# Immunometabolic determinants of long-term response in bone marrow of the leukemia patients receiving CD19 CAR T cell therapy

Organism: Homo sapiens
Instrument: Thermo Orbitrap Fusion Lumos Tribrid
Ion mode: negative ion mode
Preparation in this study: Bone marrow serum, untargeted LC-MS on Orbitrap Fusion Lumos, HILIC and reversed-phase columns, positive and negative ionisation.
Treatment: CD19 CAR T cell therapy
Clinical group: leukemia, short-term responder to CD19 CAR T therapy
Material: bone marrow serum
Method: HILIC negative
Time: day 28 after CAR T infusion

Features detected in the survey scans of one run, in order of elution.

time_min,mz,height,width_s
6.28,162.843,3.1e5,11
6.28,191.020,2.9e5,11
6.28,195.045,1.9e5,12
6.28,154.869,1.3e5,12
6.28,110.899,1.3e5,27
6.28,526.249,1.2e5,3
6.28,253.135,1.1e5,8
6.28,174.840,1.1e5,8
6.28,278.055,8.9e4,3
6.28,175.001,8.5e4,7
6.28,215.861,7.4e4,10
6.29,241.903,2.1e5,9
6.29,173.004,2.0e5,9
6.29,137.986,1.7e5,4
6.29,226.996,1.6e5,14
6.29,170.082,1.5e5,8
6.29,221.155,1.3e5,15
6.29,172.843,1.1e5,5
6.29,215.033,9.6e4,8
6.29,156.866,9.3e4,12
6.29,221.852,8.0e4,20
6.29,253.083,7.2e4,4
6.30,170.833,2.4e5,8
6.30,108.902,1.9e5,25
6.30,166.835,1.6e5,11
6.30,213.017,1.5e5,10
6.30,220.971,1.2e5,10
6.30,122.976,9.0e4,7
6.31,141.017,9.4e5,12
6.31,117.929,5.3e5,27
6.31,283.082,5.1e5,2
6.31,239.905,3.2e5,10
6.31,236.953,2.1e5,6
6.31,217.003,2.0e5,13
6.31,236.105,1.8e5,43
6.31,168.836,1.5e5,7
6.31,161.914,1.4e5,25
6.31,152.884,1.4e5,18
6.31,172.830,1.3e5,8
6.31,150.887,1.3e5,16
6.31,195.906,1.1e5,7
6.31,169.834,1.1e5,21
6.31,219.855,8.9e4,20
6.31,528.264,8.6e4,7
6.31,210.842,7.3e4,7
6.31,204.825,7.1e4,11
6.31,329.153,6.9e4,8
6.32,194.906,6.2e5,6
6.32,90.028,3.8e5,17
6.32,464.302,2.5e5,4
6.32,100.023,1.6e5,12
6.32,311.169,1.5e5,14
6.32,179.038,1.1e5,13
6.32,147.066,7.6e4,5
6.32,98.972,7.1e4,5
6.32,144.012,6.9e4,9
6.33,194.046,3.0e5,3
6.33,279.039,1.3e5,3
6.33,171.947,1.3e5,2
6.33,167.837,1.1e5,21
6.34,153.031,1.3e6,4
6.34,378.242,2.7e5,3
6.34,306.058,2.3e5,4
6.34,342.988,1.9e5,4
6.34,301.021,1.4e5,3
6.34,183.041,1.1e5,3
6.34,289.070,8.9e4,3
6.34,360.998,8.5e4,3
6.34,213.005,8.3e4,2
6.34,194.994,7.7e4,5
6.34,235.045,6.8e4,6
6.35,99.926,6.7e5,8
6.35,201.802,3.4e5,16
6.35,215.886,9.5e4,5
6.35,100.926,8.0e4,8
6.35,173.963,7.4e4,5
6.36,186.046,8.9e5,4
6.36,216.981,5.1e5,4
6.36,155.952,3.5e5,4
6.36,293.034,3.1e5,3
6.36,193.815,1.5e5,16
6.36,226.969,1.1e5,4
6.36,270.976,1.0e5,5
6.36,248.917,8.8e4,4
6.36,326.894,8.7e4,4
6.36,191.038,7.4e4,4
6.36,82.030,7.1e4,5
6.37,87.009,9.4e5,10
6.37,201.038,5.0e5,5
6.37,71.014,2.2e5,4
6.37,100.934,2.1e5,5
6.37,213.889,1.5e5,5
6.37,188.950,1.5e5,4
6.37,241.974,1.4e5,4
6.37,88.129,9.5e4,4
6.38,144.067,1.9e5,5
6.38,115.021,1.6e5,5
6.38,129.994,6.9e4,10
6.39,135.027,8.1e4,5
6.41,376.226,9.5e4,4
6.43,92.928,1.3e6,17
6.43,144.870,2.2e5,5
6.43,216.854,1.5e5,8
6.43,171.889,1.2e5,14
6.43,127.948,1.1e5,6
6.43,121.944,1.1e5,35
6.43,415.198,9.8e4,2
6.43,174.887,9.7e4,10
6.43,173.886,7.1e4,14
6.44,258.075,6.1e5,4
6.44,511.292,3.0e5,4
6.44,261.892,2.7e5,9
6.44,263.889,1.8e5,22
6.44,222.098,1.2e5,4
6.44,87.020,9.2e4,5
6.45,236.953,2.5e5,7
6.45,115.004,1.8e5,30
6.46,119.947,3.3e5,34
6.46,98.972,1.2e5,6
6.46,95.952,7.5e4,8
6.47,201.906,7.6e4,13
6.48,114.934,2.3e5,26
6.48,276.062,1.4e5,2
6.48,168.914,7.2e4,7
6.49,318.029,6.8e5,3
6.49,254.080,5.2e5,3
6.49,281.099,3.3e5,3
6.49,171.947,3.2e5,11
6.49,146.082,1.5e5,3
6.49,316.890,6.8e4,12
6.50,268.801,9.1e4,17
6.51,88.040,7.1e5,4
6.51,111.020,2.7e5,3
6.51,155.010,2.6e5,3
6.51,133.051,8.5e4,4
6.51,320.019,7.8e4,5
6.51,261.007,7.6e4,2
6.51,277.089,6.9e4,5
6.52,169.098,1.9e5,4
6.52,159.939,1.8e5,13
6.52,132.923,1.2e5,7
6.52,250.982,8.3e4,7
6.52,142.944,7.8e4,7
6.52,147.030,7.6e4,7
6.52,198.114,6.9e4,4
6.53,100.934,7.6e5,5
6.53,148.049,7.1e5,5
6.53,147.045,5.1e5,5
6.53,257.984,4.3e5,7
6.53,115.921,2.2e5,6
6.53,277.015,1.2e5,3
6.53,200.043,9.6e4,11
6.53,101.934,9.0e4,6
6.53,352.136,8.3e4,4
6.53,394.055,7.6e4,5
6.53,239.060,7.3e4,5
6.54,130.087,9.6e5,2
6.54,261.041,4.0e5,3
6.54,129.019,3.5e5,6
6.54,247.078,3.1e5,6
6.54,288.966,2.3e5,3
6.54,246.075,1.9e5,6
6.54,99.009,1.4e5,5
6.54,223.034,1.4e5,6
6.54,222.030,1.1e5,6
6.54,116.051,1.1e5,3
6.54,319.000,1.0e5,3
6.54,174.017,8.0e4,3
6.54,320.997,7.0e4,3
6.54,114.020,7.0e4,10
6.55,194.906,9.9e5,12
6.55,195.906,1.7e5,12
6.55,285.086,1.2e5,5
6.55,174.934,8.8e4,12
6.55,432.954,8.3e4,8
6.55,132.012,8.1e4,11
6.57,129.056,3.8e5,56
6.57,243.018,1.8e5,3
6.57,242.052,1.4e5,6
6.58,263.950,6.5e5,26
6.58,265.947,2.1e5,26
6.58,290.969,1.5e5,8
6.58,216.088,1.1e5,5
6.58,289.992,8.3e4,22
6.58,201.957,7.3e4,6
6.59,293.176,5.6e5,43
6.59,98.025,3.2e5,10
6.59,298.070,2.3e5,15
6.59,325.089,1.4e5,5
6.59,355.013,1.1e5,2
6.59,300.067,8.3e4,13
6.59,137.036,8.0e4,3
6.59,258.075,7.6e4,2
6.59,286.912,7.0e4,6
6.60,171.066,9.8e5,2
6.60,283.078,7.2e5,3
6.60,187.098,5.0e5,3
6.60,245.043,4.0e5,3
6.60,117.019,3.6e5,14
6.60,211.098,3.1e5,3
6.60,197.082,2.9e5,2
6.60,217.048,2.3e5,2
6.60,127.076,2.3e5,2
6.60,247.040,1.4e5,3
6.60,95.976,1.3e5,2
6.60,149.046,1.1e5,2
6.60,243.124,1.1e5,3
6.60,313.046,9.8e4,3
6.60,147.066,9.7e4,3
6.60,245.139,9.4e4,2
6.60,189.077,9.3e4,3
6.60,128.035,8.5e4,7
6.60,145.051,7.9e4,9
6.60,159.066,7.4e4,9
6.60,178.037,7.2e4,2
6.61,131.035,9.9e5,2
6.61,181.014,2.4e5,2
6.61,190.051,1.9e5,4
6.61,207.077,1.6e5,4
6.61,144.045,1.2e5,7
6.61,181.072,9.1e4,2
6.61,277.069,8.9e4,3
6.61,87.045,8.9e4,3
6.62,271.963,6.6e5,3
6.62,212.090,3.8e5,6
6.62,173.082,3.8e5,2
6.62,202.929,1.8e5,3
6.62,230.013,9.5e4,2
6.62,203.935,8.1e4,2
6.62,185.082,7.8e4,4
6.63,105.016,6.9e5,2
6.63,272.969,2.9e5,2
6.63,165.148,1.6e5,6
6.63,273.976,9.8e4,3
6.64,323.163,1.0e5,3
6.65,179.056,2.5e5,3
6.65,174.077,1.4e5,2
6.65,113.024,1.0e5,22
6.65,321.147,9.7e4,4
6.65,192.030,7.9e4,19
6.65,269.088,6.8e4,4
6.66,128.072,2.5e5,5
6.68,146.983,1.1e5,12
6.69,282.084,3.4e5,9
6.69,539.251,8.5e4,4
6.69,257.819,7.6e4,5
6.70,145.014,3.5e5,3
6.70,261.124,8.2e4,3
6.70,194.989,8.1e4,13
6.71,176.093,1.0e5,5
6.71,113.047,7.0e4,19
6.72,155.010,7.3e4,4
6.73,111.020,7.9e4,4
6.73,72.993,1.0e5,32
6.74,171.947,1.4e5,12
6.74,313.120,7.0e4,4
6.75,199.059,8.4e5,18
6.75,357.109,6.6e5,3
6.75,189.041,2.6e5,4
6.75,415.068,1.6e5,3
6.75,341.966,1.5e5,8
6.75,172.830,7.3e4,6
6.76,208.935,7.2e5,7
6.76,210.932,3.0e5,7
6.76,155.002,2.5e5,24
6.76,121.029,2.4e5,30
6.76,232.925,2.2e5,7
6.76,286.912,2.1e5,7
6.76,218.093,1.2e5,14
6.76,288.909,9.3e4,5
6.76,328.151,9.2e4,6
6.76,309.171,7.5e4,27
6.77,156.053,6.6e5,18
6.77,286.000,2.2e5,21
6.77,88.040,1.5e5,4
6.77,182.032,1.5e5,13
6.77,195.906,1.2e5,7
6.77,188.046,9.8e4,7
6.77,209.934,7.2e4,7
6.78,212.090,9.0e5,6
6.78,218.103,5.8e5,3
6.78,119.017,5.3e5,20
6.78,94.981,1.6e5,24
6.78,294.094,9.8e4,5
6.78,242.176,9.1e4,28
6.79,116.972,2.6e5,14
6.79,179.038,2.3e5,22
6.79,245.984,1.2e5,21
6.80,194.906,8.8e5,7
6.80,96.976,1.9e5,10
6.80,196.902,9.3e4,6
6.80,118.969,8.5e4,14
6.81,272.883,1.5e5,6
6.81,235.954,9.9e4,7
6.81,168.836,8.1e4,6
6.81,156.945,7.5e4,26
6.82,146.966,5.6e5,7
6.82,116.010,1.4e5,12
6.82,170.833,1.3e5,7
6.82,192.959,7.3e4,10
6.82,224.056,6.9e4,11
6.82,217.003,4.9e5,10
6.82,98.972,1.7e5,10
6.82,171.027,1.6e5,32
6.82,236.953,1.4e5,9
6.82,223.020,7.1e4,11
6.83,172.958,5.0e5,7
6.83,196.994,2.1e5,3
6.83,202.939,1.9e5,4
6.83,154.947,1.3e5,8
6.83,108.902,9.8e4,2
6.83,143.991,7.9e4,9
6.83,204.936,7.1e4,3
6.84,87.020,4.9e5,4
6.84,228.064,2.2e5,4
6.84,269.088,1.2e5,2
6.85,221.031,3.7e5,2
6.85,181.072,1.6e5,2
6.85,159.965,9.3e4,2
6.88,134.944,9.9e4,13
6.89,142.975,9.4e5,5
6.89,178.297,1.4e5,3
6.89,744.855,1.1e5,4
6.89,394.252,1.1e5,5
6.90,187.001,7.8e5,6
6.90,646.877,6.8e5,4
6.90,454.919,2.4e5,4
6.90,356.941,2.4e5,4
6.90,132.946,2.3e5,6
6.90,338.929,1.6e5,5
6.90,552.897,1.3e5,4
6.90,436.907,1.2e5,4
6.90,157.262,7.2e4,4
6.90,97.977,7.1e4,5
6.91,171.007,1.0e5,5
6.91,156.721,8.8e4,4
6.93,336.971,2.3e5,14
6.93,434.948,1.7e5,13
6.94,210.963,2.7e5,8
6.94,238.994,1.4e5,26
6.95,184.098,6.3e5,3
6.95,235.121,7.7e4,5
6.96,221.031,6.1e5,3
6.96,283.080,1.7e5,6
6.96,159.965,1.0e5,8
6.96,328.901,1.0e5,12
6.96,426.878,7.3e4,10
6.98,160.061,1.7e5,4
6.99,87.020,6.6e5,5
6.99,441.975,8.8e4,4
6.99,165.034,8.0e4,5
6.99,246.021,9.4e5,5
6.99,328.107,2.4e5,4
6.99,248.995,1.7e5,4
6.99,335.051,1.5e5,3
6.99,276.031,9.5e4,4
6.99,154.037,6.9e4,12
6.99,201.013,6.8e4,6
7.00,230.047,3.8e5,5
7.00,221.976,1.1e5,4
7.01,233.021,1.2e5,4
7.02,144.067,4.0e5,5
7.02,196.994,2.9e5,11
7.02,242.044,8.0e4,6
7.02,162.940,7.1e4,7
7.05,116.928,9.6e5,4
7.05,155.083,2.0e5,5
7.05,325.096,9.6e4,2
7.05,182.989,7.6e4,21
7.06,236.953,2.4e5,6
7.06,98.972,2.3e5,11
7.06,174.954,9.1e4,10
7.07,232.925,2.0e5,7
7.07,143.991,1.1e5,14
7.07,250.982,9.2e4,7
7.07,256.961,8.4e4,7
7.07,123.902,8.0e4,16
7.07,173.957,7.0e4,10
7.07,172.958,6.2e5,15
7.07,146.966,3.0e5,6
7.07,154.947,1.7e5,14
7.07,234.976,1.3e5,18
7.07,210.931,8.9e4,7
7.08,208.935,1.6e5,7
7.08,129.031,9.9e4,6
7.08,119.947,7.2e4,10
7.09,194.906,2.8e5,6
7.10,121.029,1.9e5,25
7.10,160.062,1.7e5,4
7.10,171.947,7.7e4,9
7.11,117.929,1.6e5,14
7.11,159.939,1.3e5,15
7.11,99.926,9.4e4,14
7.11,114.934,6.8e4,14
7.12,199.059,6.6e5,15
7.12,112.989,1.5e5,19
7.12,217.048,1.5e5,7
7.12,113.989,1.4e5,19
7.12,174.934,9.4e4,16
7.13,116.010,2.6e5,4
